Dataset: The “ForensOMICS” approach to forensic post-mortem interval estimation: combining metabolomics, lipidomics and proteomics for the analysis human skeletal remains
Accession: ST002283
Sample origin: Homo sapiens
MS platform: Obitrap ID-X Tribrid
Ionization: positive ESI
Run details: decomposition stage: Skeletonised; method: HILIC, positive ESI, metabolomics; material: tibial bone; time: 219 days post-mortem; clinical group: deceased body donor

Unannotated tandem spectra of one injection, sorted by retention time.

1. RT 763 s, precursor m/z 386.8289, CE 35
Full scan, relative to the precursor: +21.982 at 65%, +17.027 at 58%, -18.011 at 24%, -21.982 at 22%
   Product m/z     norm. int.
=============================
       208.904            999
        87.044            420
       175.082            346
       175.862            323

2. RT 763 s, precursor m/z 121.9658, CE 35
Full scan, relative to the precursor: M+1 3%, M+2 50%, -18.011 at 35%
   Product m/z     norm. int.
=============================
        93.057            999
        51.917            702
        80.992            669
        80.049            623

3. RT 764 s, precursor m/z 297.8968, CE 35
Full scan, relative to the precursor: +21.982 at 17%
   Product m/z     norm. int.
=============================
       173.460            999
        87.044            456
       274.880            303
        81.619            185
       175.399            185
        98.003            178
       111.533            166
       131.328            159
        85.139            158
       245.390            149

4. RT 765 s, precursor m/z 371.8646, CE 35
   Product m/z     norm. int.
=============================
       292.891            999
       274.881            937
        89.059            611
       133.085            499
       147.065            438
       228.129            377
       123.833            336
        78.990            326

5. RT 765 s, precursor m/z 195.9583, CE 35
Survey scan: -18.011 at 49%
   Product m/z     norm. int.
=============================
       173.457            999
       173.467            488
        66.400            213
        67.861            197
        57.483            177

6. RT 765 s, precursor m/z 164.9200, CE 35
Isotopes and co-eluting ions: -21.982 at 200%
   Product m/z     norm. int.
=============================
       164.919            999
       112.979            529
       106.804            494
       106.236            481
        58.432            479
       160.819            470
        63.155            468
       118.828            444
        94.446            418

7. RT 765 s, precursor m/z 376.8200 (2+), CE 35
   Product m/z     norm. int.
=============================
       296.862            999
       173.461            552
       147.360            477
       147.369            382
       216.905            369
       278.852            360
       147.378            282
       198.895            271
       147.350            263
       147.341            260
       450.029            257
       686.432            248
       331.731            245
       431.488            240
       147.386            221
       363.193            215
       147.291            207
       203.659            194
       152.965            171
       113.628            154
       129.294            154
       104.703            150
       119.392            143
       127.613            136
        97.443            130
        90.165            120
        84.961            118
        99.157            111

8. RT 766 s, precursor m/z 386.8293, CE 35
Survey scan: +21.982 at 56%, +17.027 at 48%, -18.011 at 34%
   Product m/z     norm. int.
=============================
       208.904            999
       191.194            630
       225.265            593
       157.039            572
       279.813            518
       178.118            515

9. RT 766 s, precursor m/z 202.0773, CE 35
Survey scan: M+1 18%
   Product m/z     norm. int.
=============================
       202.077            999
       158.129             38
        60.076             30
        97.857             29

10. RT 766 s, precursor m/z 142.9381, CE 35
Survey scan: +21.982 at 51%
   Product m/z     norm. int.
=============================
       118.967            999
        97.076            924
        56.550            666
        77.266            644
       127.524            624
       123.772            609
        52.424            599
        79.559            583
        76.323            571
       101.646            562
       136.218            561
        78.016            552
        51.684            528

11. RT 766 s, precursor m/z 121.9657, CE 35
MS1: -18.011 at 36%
   Product m/z     norm. int.
=============================
        94.065            999
        93.057            644
        69.044            552
        61.045            546
        63.969            506

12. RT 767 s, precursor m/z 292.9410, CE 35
   Product m/z     norm. int.
=============================
       173.464            999
       147.364            946
       147.354            885
       147.373            680
       147.381            600
        79.517            551
       185.880            513
        72.694            511
        77.201            501
        57.128            488
       147.345            469
       182.155            439
        63.282            439
        79.227            424

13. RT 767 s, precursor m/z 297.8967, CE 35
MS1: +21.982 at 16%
   Product m/z     norm. int.
=============================
       173.459            999
       274.881            258
        97.049            152
        62.594            151
        96.331            148
        78.338            143
        78.395            141

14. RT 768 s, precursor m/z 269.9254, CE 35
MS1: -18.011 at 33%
   Product m/z     norm. int.
=============================
        65.029            999
       191.099            877
        88.870            837
       127.010            781
       105.872            685
        63.975            672

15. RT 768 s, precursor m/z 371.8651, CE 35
   Product m/z     norm. int.
=============================
       274.881            999
        89.059            739
       260.268            401
       133.085            389
       232.146            387
       125.108            371
       152.946            351

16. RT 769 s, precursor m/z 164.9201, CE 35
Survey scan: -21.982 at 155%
   Product m/z     norm. int.
=============================
       164.920            999
        66.458            727
       135.197            727
        70.820            712
        75.442            687
        77.678            681
        58.068            679
        53.798            668
        52.085            653
        77.589            622
        56.734            617

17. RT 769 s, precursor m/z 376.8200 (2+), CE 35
   Product m/z     norm. int.
=============================
       173.461            999
       296.863            930
       198.895            744
       397.753            419
       142.938            407
       748.289            405
       431.622            393
       533.043            385
       509.891            378
       446.869            376
       456.652            365
       261.596            355
       194.286            349
       155.613            304
       145.385            285
       129.090            249
        98.209            237
        98.569            230
        85.613            157

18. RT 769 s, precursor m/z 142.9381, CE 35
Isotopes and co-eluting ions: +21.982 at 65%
   Product m/z     norm. int.
=============================
        97.076            999
        78.182            568
        70.628            538
        75.057            515
        61.458            494
        57.215            468
        59.851            456

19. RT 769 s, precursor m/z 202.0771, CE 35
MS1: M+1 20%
   Product m/z     norm. int.
=============================
       202.077            999
        65.079             32
       165.861             31
       170.057             30
       154.923             28
        54.024             28

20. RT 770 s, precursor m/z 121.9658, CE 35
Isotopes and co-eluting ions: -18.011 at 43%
   Product m/z     norm. int.
=============================
        93.057            999
        50.097            952
        68.666            852
        84.567            846
        76.472            820
        77.598            796

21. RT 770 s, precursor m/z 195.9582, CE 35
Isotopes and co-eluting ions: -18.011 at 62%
   Product m/z     norm. int.
=============================
        73.028            999
        98.062            845
       167.089            734
       180.185            714
       138.854            641
        89.059            637
        65.082            633
        71.000            584
        55.907            564
       115.982            555

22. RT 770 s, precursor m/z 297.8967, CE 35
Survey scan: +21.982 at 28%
   Product m/z     norm. int.
=============================
        87.044            999
       130.995            601
       292.889            583
       254.804            542
       279.228            490

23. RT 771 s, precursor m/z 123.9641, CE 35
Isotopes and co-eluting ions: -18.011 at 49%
   Product m/z     norm. int.
=============================
        94.028            999
       107.000            923
        85.093            860

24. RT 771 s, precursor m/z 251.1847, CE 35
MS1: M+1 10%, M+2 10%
   Product m/z     norm. int.
=============================
        59.049            999
        98.984            802
       227.944            178
       137.043            146
       120.082            138
        83.902            135
        92.062            132
       192.011            132

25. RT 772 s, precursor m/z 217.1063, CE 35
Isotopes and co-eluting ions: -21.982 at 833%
   Product m/z     norm. int.
=============================
       155.070            999
        83.049            707
       217.104            696
        55.054            504

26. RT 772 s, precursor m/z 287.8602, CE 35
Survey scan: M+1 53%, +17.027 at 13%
   Product m/z     norm. int.
=============================
       147.363            999
       147.354            975
       173.464            957
       147.372            809
       147.381            757
       152.311            613
        94.162            535
       177.326            505
        82.393            498
       173.457            490
       194.196            485
       213.863            452
        65.207            439
       145.465            416

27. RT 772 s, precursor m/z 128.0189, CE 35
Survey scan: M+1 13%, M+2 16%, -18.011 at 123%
   Product m/z     norm. int.
=============================
       128.019            999
        84.688            654
        81.349            643
        53.019            636
        76.340            577
        69.651            572

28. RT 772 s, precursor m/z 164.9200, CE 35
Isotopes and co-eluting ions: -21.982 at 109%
   Product m/z     norm. int.
=============================
       107.870            999
        59.988            955
        89.957            925
        88.025            922
        60.948            889

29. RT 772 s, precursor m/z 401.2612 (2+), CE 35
   Product m/z     norm. int.
=============================
       173.463            999
       147.353            893
       147.373            583
        89.059            580
       147.362            565
       354.897            565
       300.548            539
       147.343            522
       280.034            483
       287.860            477
       372.909            447
       341.854            446
       147.381            430
       214.099            424
       241.590            397
       218.827            397
       133.085            395
       136.850            393
       223.094            393
       234.088            374
       130.600            364
       152.739            360
       142.825            353
       126.460            297
        94.383            282
       109.084            271
       115.075            255
        87.438            218

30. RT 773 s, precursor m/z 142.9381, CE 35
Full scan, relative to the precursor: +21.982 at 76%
   Product m/z     norm. int.
=============================
       101.716            999
        97.084            965
       133.961            939
        57.503            933
        56.310            905
        50.937            826
        60.470            794

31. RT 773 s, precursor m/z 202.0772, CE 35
   Product m/z     norm. int.
=============================
       202.077            999
       173.462             88
        61.545             38
        63.350             32
        84.588             31

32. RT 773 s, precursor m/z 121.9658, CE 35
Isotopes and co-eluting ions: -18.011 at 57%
   Product m/z     norm. int.
=============================
        62.929            999
        93.057            823
        80.049            772
       105.069            710
        76.094            620
        76.967            608
        65.008            554

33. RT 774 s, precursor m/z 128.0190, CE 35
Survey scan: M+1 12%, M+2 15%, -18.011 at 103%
   Product m/z     norm. int.
=============================
       106.004            999
       119.030            791
        50.283            571
        63.670            496
        86.616            495
        89.205            470
       123.737            464
        81.810            457
        98.335            442
        65.276            413

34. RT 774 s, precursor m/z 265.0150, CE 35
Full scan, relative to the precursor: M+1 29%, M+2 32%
   Product m/z     norm. int.
=============================
       218.983            999
       200.973            405
       190.988            318
       162.993            181
       134.998            136
       172.978            113
       241.999            103
       144.983             80
       116.988             66
       223.988             44
       214.004             31
       153.009             30

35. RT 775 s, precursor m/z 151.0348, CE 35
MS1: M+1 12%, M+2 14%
   Product m/z     norm. int.
=============================
       106.004            999
       129.020            967
       101.025            894
        87.993            561
       105.003            368
       100.024            262
        69.983            221
       111.009            216
       128.019            215
        86.992            204
        83.014            170
       119.035            125
        68.982             93
       124.014             85
       124.041             66
        82.013             55
       110.008             50
       147.030             48
       118.034             43
       123.013             32
        83.017             29
       151.035             21

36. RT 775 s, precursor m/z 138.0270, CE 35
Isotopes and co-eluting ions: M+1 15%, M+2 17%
   Product m/z     norm. int.
=============================
       115.011            999
        65.011            680
        52.933            243
       113.861            227
        86.080            222

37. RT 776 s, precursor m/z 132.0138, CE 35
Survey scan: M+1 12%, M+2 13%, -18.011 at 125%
   Product m/z     norm. int.
=============================
        86.096            999
        68.131            224
        95.594            215
        82.808            196

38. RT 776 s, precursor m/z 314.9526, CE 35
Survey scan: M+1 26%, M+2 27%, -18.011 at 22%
   Product m/z     norm. int.
=============================
       265.225            999
        96.134            971
        95.057            857
       287.707            799
        80.086            792

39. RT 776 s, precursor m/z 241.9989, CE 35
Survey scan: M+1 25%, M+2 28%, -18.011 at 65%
   Product m/z     norm. int.
=============================
       218.983            999
       190.988            297
        84.959            231
       241.999            135
       134.998            133
       162.993            121
       236.957            104
        87.961            100
        86.016             94
       114.935             94
       111.927             91

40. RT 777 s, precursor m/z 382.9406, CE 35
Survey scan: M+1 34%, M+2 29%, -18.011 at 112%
   Product m/z     norm. int.
=============================
       115.075            999
        93.106            815
       312.984            707
       320.171            671
       281.717            662
       110.087            646
        71.100            627
